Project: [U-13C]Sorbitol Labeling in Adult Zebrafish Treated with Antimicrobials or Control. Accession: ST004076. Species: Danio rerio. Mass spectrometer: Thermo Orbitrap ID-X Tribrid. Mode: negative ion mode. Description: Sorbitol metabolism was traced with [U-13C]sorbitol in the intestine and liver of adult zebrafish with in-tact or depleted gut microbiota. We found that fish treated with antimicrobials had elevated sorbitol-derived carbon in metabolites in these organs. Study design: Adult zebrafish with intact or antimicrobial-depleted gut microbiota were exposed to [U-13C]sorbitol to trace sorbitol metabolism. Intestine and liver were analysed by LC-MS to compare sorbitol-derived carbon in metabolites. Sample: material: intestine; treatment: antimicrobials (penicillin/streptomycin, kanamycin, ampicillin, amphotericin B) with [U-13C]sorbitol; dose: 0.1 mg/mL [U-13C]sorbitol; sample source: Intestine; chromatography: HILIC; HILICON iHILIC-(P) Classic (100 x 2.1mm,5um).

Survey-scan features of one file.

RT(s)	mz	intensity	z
639	114.936	2.6e4	-
639	174.016	1.2e4	-
639	134.866	4.5e3	-
639	335.013	4.1e3	-
639	295.060	3.3e3	-
640	199.969	9.4e4	1
640	253.009	3.3e4	1
640	234.002	1.3e4	-
641	365.002	8.6e3	1
641	156.947	5.0e3	-
641	89.025	1.1e5	-
641	343.020	4.5e4	1
641	167.035	1.1e4	-
643	193.035	2.2e4	-
643	120.038	1.2e4	-
644	75.009	3.9e3	-
645	323.029	1.0e5	1
645	167.036	3.6e3	-
645	73.030	1.0e5	-
646	89.025	1.1e5	-
646	141.020	2.1e4	-
646	201.027	3.6e3	-
647	73.030	1.1e5	-
648	216.135	6.0e3	-
648	253.050	3.5e3	-
649	125.900	3.6e4	-
649	300.049	3.1e4	1
649	243.011	3.2e3	-
650	171.041	8.5e3	-
650	149.944	3.9e3	-
650	89.025	1.1e5	-
650	99.009	1.9e4	1
650	547.122	5.2e3	1
651	125.900	3.0e4	-
651	124.017	6.6e3	-
652	146.966	1.0e5	-
652	78.959	8.3e4	-
652	121.031	4.1e3	-
652	143.991	3.2e3	-
653	101.061	4.0e3	-
654	201.998	4.2e3	-
654	99.009	2.0e4	1
654	120.038	1.6e4	1
656	201.996	4.8e3	-
656	119.024	3.9e3	-
656	281.031	4.0e3	-
658	222.015	1.5e4	-
658	239.034	1.3e4	1
658	125.900	3.4e4	-
658	229.012	1.4e4	1
658	88.041	4.9e3	-
658	121.031	4.0e3	-
658	304.018	4.0e3	-
659	131.035	2.3e4	-
659	140.016	3.6e3	-
660	114.936	2.0e4	-
660	141.020	1.8e4	-
660	245.125	8.4e3	1
661	73.030	6.1e4	-
661	120.039	1.2e4	1
661	193.037	8.2e3	-
661	245.127	4.3e3	1
661	174.041	6.1e4	1
661	168.991	4.6e4	1
661	141.020	1.5e4	-
661	88.040	9.6e3	-
661	237.989	7.7e3	-
661	118.023	4.5e3	-
662	162.983	1.6e4	-
662	116.072	5.4e3	-
662	156.947	3.8e3	-
662	73.030	4.2e4	-
662	120.038	8.3e3	-
662	237.991	5.6e3	-
662	75.009	3.2e3	-
663	122.907	4.1e3	-
664	217.119	7.0e3	1
664	266.968	4.4e3	-
665	140.918	8.1e3	-
665	217.121	4.5e3	1
665	83.026	3.5e3	-
665	412.883	6.3e3	-
665	198.918	5.5e3	-
665	159.967	3.3e3	-
666	216.929	1.5e4	-
666	272.934	4.4e3	-
667	80.963	3.2e3	-
667	140.013	7.2e3	-
668	178.973	9.2e4	1
668	174.947	1.6e4	-
668	314.906	1.0e4	-
668	347.041	7.7e4	1
668	390.901	1.4e4	-
668	216.930	8.0e3	-
669	174.949	7.8e3	-
669	103.041	5.4e3	-
670	445.018	5.7e3	-
670	300.050	2.9e4	1
670	96.973	1.7e4	-
670	78.961	7.2e3	1
670	268.050	6.5e3	-
670	96.974	6.5e3	-
671	114.937	5.0e3	-
672	120.038	3.2e3	-
673	281.045	7.8e3	-
673	116.073	4.1e3	-
674	68.996	1.3e4	-
674	87.009	3.2e3	-
675	174.948	4.0e3	-
676	434.865	3.2e3	-
676	98.974	4.6e3	-
677	159.965	7.0e3	-
677	336.887	4.6e3	-
677	116.935	3.9e3	-
677	141.019	1.8e4	-
677	182.013	6.4e3	-
677	118.993	5.8e3	-
677	298.931	5.1e3	-
678	356.104	4.0e3	-
679	120.038	1.4e4	-
679	161.045	5.5e3	-
679	89.025	1.2e5	-
679	248.975	3.5e3	-
680	260.975	5.1e3	-
680	101.061	4.0e3	-
681	87.009	6.3e3	-
681	134.047	3.2e3	-
682	182.989	8.3e4	-
682	120.038	1.5e4	-
682	260.977	3.3e3	-
682	125.900	3.2e4	-
682	73.030	2.3e4	1
682	141.019	1.8e4	-
682	121.031	4.1e3	-
683	89.024	1.2e5	-
683	151.043	3.3e3	-
685	224.023	3.3e3	-
685	114.936	2.6e4	-
685	217.119	5.0e3	-
685	140.917	4.7e3	-
685	143.991	4.4e3	-
686	182.989	9.2e4	-
686	121.031	4.3e3	-
686	119.037	1.1e4	-
686	282.957	4.2e3	-
686	181.009	4.2e3	-
688	146.966	9.6e4	-
688	229.012	4.2e4	1
689	134.894	3.2e3	-
690	94.981	5.8e4	-
690	125.900	3.3e4	-
691	255.075	3.4e3	-
691	128.010	3.3e3	-
691	558.065	8.2e3	1
693	87.009	9.1e3	-
693	141.013	6.1e3	-
693	146.024	4.7e3	-
694	89.024	1.2e5	-
694	120.982	3.5e3	-
694	129.019	5.2e3	1
695	147.030	9.8e4	1
696	210.031	7.5e3	-
696	314.013	4.8e3	-
696	322.044	1.0e4	1
696	101.025	5.4e3	-
696	177.040	3.6e3	-
697	125.900	3.6e4	-
697	221.060	7.1e3	-
697	192.018	9.8e4	1
697	232.011	5.0e4	1
697	421.064	1.2e4	1
697	443.046	4.4e3	-
697	229.013	4.2e3	-
697	134.866	3.8e3	-
697	211.025	3.7e3	-
698	120.981	9.6e3	-
698	121.031	4.1e3	-
699	89.024	1.2e5	-
699	125.900	2.9e4	-
699	132.868	7.5e3	-
700	67.342	1.1e4	-
700	378.134	7.0e3	-
700	248.975	3.2e3	-
700	89.024	1.1e5	1
700	143.035	6.3e3	-
702	141.020	2.4e4	-
702	125.900	2.4e4	-
702	78.960	7.1e3	-
702	96.971	6.9e3	-
702	210.035	4.6e3	-
702	174.960	3.5e3	-
702	255.233	2.9e4	-
702	162.982	2.8e4	-
702	117.019	2.7e4	-
702	304.038	2.1e4	1
702	293.176	1.5e4	1
702	445.053	1.2e4	1
702	283.264	9.5e3	-
702	111.020	7.6e3	-
702	270.101	6.2e3	-
703	67.343	2.3e4	-
703	67.342	1.4e4	-
703	99.007	6.3e3	-
703	303.035	8.2e4	2
703	609.084	4.3e4	1
703	628.056	2.8e4	1
703	157.123	1.2e4	-
703	282.038	3.6e3	-
704	241.011	9.5e3	1
705	173.424	3.2e3	-
705	121.031	5.9e3	-
705	156.001	3.8e3	-
706	256.236	4.1e3	-
706	230.125	3.7e3	-
706	203.104	4.3e4	1
706	202.079	8.3e3	-
707	89.024	1.2e5	-
708	125.900	3.1e4	-
708	78.959	9.2e4	-
709	261.009	4.0e3	1
709	88.004	3.7e3	-
709	120.038	1.9e4	1
709	261.007	6.2e3	1
710	89.024	1.2e5	-
710	223.021	3.6e3	-
711	202.119	6.1e3	-
712	217.003	3.3e4	-
712	121.031	4.9e3	-
712	78.959	6.2e4	-
712	259.022	5.3e4	1
712	448.004	8.2e3	1
712	265.042	6.0e3	-
713	125.900	4.0e4	1
713	162.982	2.9e4	-
713	116.934	9.0e3	-
714	145.050	4.2e3	-
715	123.902	1.0e5	-
715	78.959	5.5e4	-
715	125.900	4.3e4	-
715	68.996	3.9e4	-
715	156.991	2.4e4	-
715	116.072	1.5e4	-
716	114.936	3.0e4	-
716	112.052	1.5e4	-
716	128.035	8.9e3	-
716	134.894	4.1e3	-
716	87.003	3.3e3	-
717	82.041	3.4e3	-
717	182.989	1.0e5	-
717	73.029	3.3e4	-
717	141.020	2.5e4	-
717	83.025	1.5e4	-
718	130.087	3.0e4	-
718	112.987	7.1e3	-
719	115.040	5.4e3	-
719	174.961	3.5e3	-
720	204.970	5.1e3	-
720	246.981	4.0e3	-
720	288.131	3.5e3	-
720	89.024	1.2e5	-
720	156.946	1.5e4	-
721	94.981	6.1e4	-
721	106.041	3.5e3	-
722	146.966	1.2e5	-
722	99.006	3.9e4	-
722	125.900	3.3e4	-
722	116.934	7.5e3	-
722	260.125	4.1e3	-
722	121.031	5.1e3	-
723	89.025	1.2e5	-
723	120.038	1.9e4	1
725	125.900	3.2e4	-
725	88.041	4.5e3	-
725	118.993	4.3e3	-
726	117.020	4.9e3	-
726	125.900	3.0e4	-
727	112.052	6.3e3	-
728	289.033	1.1e4	1
728	116.007	5.4e3	-
729	71.014	1.9e4	-
729	236.999	3.2e3	-
729	217.993	3.3e3	-
731	217.992	4.7e3	-
731	116.935	3.6e3	-
732	101.025	4.5e3	-
734	87.009	3.7e3	-
735	260.125	4.7e3	-
735	363.054	5.5e3	1
736	384.033	5.0e3	1
737	123.902	9.6e4	-
737	362.051	9.3e4	-
737	121.031	4.4e3	1
738	96.970	8.8e4	-
738	125.900	4.0e4	-
738	78.959	2.5e4	-
738	76.970	4.9e3	-
740	96.970	8.6e4	-
740	127.001	3.2e3	-
741	116.035	3.6e3	-
742	125.900	3.8e4	-
742	71.014	1.4e4	-
743	165.019	7.4e3	-
743	124.040	4.8e3	-
743	116.972	3.5e3	-
744	135.045	3.5e3	-
745	121.031	4.6e3	-
745	196.940	3.4e3	-
745	76.970	3.3e3	-
746	78.959	2.6e4	-
746	134.894	3.5e3	-
747	116.072	1.5e4	-
747	248.974	3.4e3	-
748	125.900	3.6e4	-
749	181.009	7.3e3	-
751	106.041	4.0e3	-
751	143.107	4.0e3	-
751	270.103	3.6e3	-
752	141.011	3.2e3	-
752	122.024	3.2e3	-
753	73.029	3.3e4	-
753	135.030	3.7e3	-
754	142.020	6.6e4	-
754	288.083	5.2e3	1
754	141.020	2.6e4	-
755	89.025	1.2e5	-
755	141.022	7.1e3	-
755	141.023	3.7e3	-
756	141.020	2.0e4	-
756	121.029	5.6e3	-
757	87.009	9.9e3	-
757	121.031	5.7e3	-
757	121.039	3.4e3	-
757	223.020	8.5e3	-
757	174.992	5.9e3	-
757	101.061	4.7e3	-
758	120.038	2.3e4	-
760	89.024	1.2e5	1
760	99.007	5.1e4	-
761	78.959	2.3e4	-
761	156.946	1.7e4	-
761	425.081	8.0e4	1
761	125.900	3.5e4	-
761	565.048	3.1e4	1
761	447.063	6.4e3	-
761	147.030	5.6e3	-
761	587.029	3.5e3	-
763	143.021	7.4e3	-
763	134.865	3.9e3	-
764	96.970	7.1e4	-
765	125.900	3.8e4	-
765	75.009	8.9e3	-
765	121.031	6.2e3	-
765	116.928	4.4e3	-
765	151.043	4.1e3	-
766	88.040	1.1e4	-
767	156.946	1.9e4	-
767	127.015	5.9e3	-
767	113.989	3.8e3	-
767	142.996	4.6e3	-
769	141.014	7.2e3	-
769	247.166	5.8e3	-
769	286.973	3.9e3	-
770	147.030	3.4e3	-
771	127.897	7.3e3	-
771	82.041	3.5e3	-
772	129.056	5.9e3	-
772	149.944	5.1e3	-
773	125.900	3.8e4	-
773	117.019	1.3e4	1
773	121.031	4.5e3	-
773	99.020	4.2e3	-
774	128.010	3.4e3	-
775	101.061	3.6e3	-
775	134.866	3.3e3	-
776	114.936	3.4e4	-
776	75.009	3.7e3	-
777	156.946	2.3e4	-
778	125.900	4.6e4	-
778	121.031	6.6e3	-
778	572.113	1.0e4	1
779	270.942	3.3e3	-
780	96.970	6.2e4	-
780	196.938	1.3e4	-
780	174.961	3.8e3	-
780	123.902	1.0e5	-
780	68.996	4.3e4	-
780	88.004	6.5e3	-
780	115.040	5.2e3	-
781	202.079	8.3e3	-
781	278.941	6.9e3	-
781	102.056	3.2e3	-
781	78.959	2.1e4	-
782	174.961	3.2e3	-
783	402.995	4.5e3	-
783	123.989	3.5e3	-
783	204.970	7.3e3	-
784	246.981	5.8e3	-
784	99.006	5.0e4	-
784	162.982	3.2e4	-
784	120.038	2.3e4	-
